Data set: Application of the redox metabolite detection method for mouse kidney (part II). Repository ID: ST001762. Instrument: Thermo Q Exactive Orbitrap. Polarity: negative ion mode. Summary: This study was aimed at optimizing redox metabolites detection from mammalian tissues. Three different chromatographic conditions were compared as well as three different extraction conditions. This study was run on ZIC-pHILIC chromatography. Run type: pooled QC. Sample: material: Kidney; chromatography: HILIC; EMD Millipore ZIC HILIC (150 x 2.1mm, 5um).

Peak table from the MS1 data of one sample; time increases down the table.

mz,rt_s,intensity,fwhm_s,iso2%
268.924,824,6.8e4,20,-
312.914,824,5.1e4,99,-
148.962,824,4.7e4,80,-
182.010,824,4.4e4,64,-
407.903,824,4.1e4,39,-
112.999,826,4.8e4,28,-
394.965,828,7.8e4,4,-
213.982,828,7.3e4,28,-
107.934,828,4.5e4,26,-
416.843,828,4.4e4,11,-
157.051,831,3.8e4,99,-
73.030,833,2.6e5,23,-
434.843,835,5.2e4,4,-
234.922,835,4.7e4,10,-
118.041,837,5.1e4,119,-
410.825,837,5.0e4,4,-
122.033,837,3.9e4,36,-
262.908,839,2.3e5,351,-
260.929,839,5.3e4,9,-
183.103,839,3.8e4,50,-
169.123,839,3.7e4,25,-
350.871,841,6.6e4,9,-
150.938,841,5.0e4,68,-
99.045,841,4.9e4,32,-
171.066,842,6.8e4,170,-
156.955,842,6.5e4,124,-
185.091,845,5.0e4,17,-
410.837,845,4.2e4,6,-
74.991,845,4.2e4,41,-
112.999,845,4.1e4,19,-
160.949,847,4.6e4,20,-
135.045,848,6.7e4,55,-
164.939,848,5.7e4,131,-
276.901,848,4.6e4,9,-
134.961,848,4.2e4,28,-
107.050,848,3.7e4,9,-
360.889,850,5.5e4,121,-
117.056,850,3.7e4,6,-
235.121,851,7.4e4,110,-
330.922,851,4.0e4,18,-
122.025,853,5.9e4,7,-
241.145,854,4.7e4,4,-
91.040,854,4.6e4,139,-
414.846,856,5.5e4,10,-
286.922,856,4.4e4,10,-
392.864,856,4.0e4,19,-
154.947,857,1.7e5,178,-
105.936,857,9.2e4,148,-
194.897,857,4.4e4,9,-
185.082,857,4.4e4,118,-
198.954,859,1.6e5,403,-
238.889,859,8.9e4,22,-
434.843,859,6.2e4,8,-
128.997,859,4.6e4,16,-
183.103,860,4.7e4,27,-
192.920,860,3.9e4,12,-
116.924,862,7.4e4,6,-
134.895,862,4.7e4,10,-
160.950,862,3.8e4,12,-
140.978,863,2.7e5,209,-
118.933,863,9.3e4,34,-
169.087,863,7.1e4,18,-
176.895,863,7.0e4,33,-
194.082,863,4.3e4,19,-
188.954,863,4.2e4,7,-
352.895,863,3.8e4,9,-
223.028,865,5.2e4,10,-
150.002,865,4.0e4,7,-
116.932,866,5.1e4,6,-
146.025,866,4.8e4,9,-
116.933,868,7.4e4,15,-
275.880,868,4.3e4,4,-
117.056,868,4.2e4,6,-
300.904,868,4.0e4,15,-
436.829,868,4.0e4,4,-
244.875,869,9.2e4,69,-
416.842,869,5.4e4,4,-
161.009,869,4.7e4,16,-
160.893,869,4.2e4,6,-
221.182,869,4.0e4,4,-
238.913,869,3.8e4,7,-
351.861,871,6.9e4,35,-
197.903,871,5.2e4,31,-
110.025,871,5.2e4,21,-
213.186,871,4.2e4,18,-
115.921,871,3.9e4,6,-
185.082,871,3.8e4,13,-
274.880,872,1.4e5,91,-
334.896,872,1.2e5,129,-
99.926,874,1.1e5,73,-
118.041,874,4.9e4,12,-
284.867,875,5.1e4,24,-
127.040,875,5.0e4,9,-
170.028,875,4.9e4,13,-
169.087,875,4.8e4,6,-
156.955,875,4.8e4,18,-
270.888,877,8.7e4,58,-
290.945,877,6.5e4,6,-
172.886,877,5.8e4,61,-
150.938,877,4.7e4,10,-
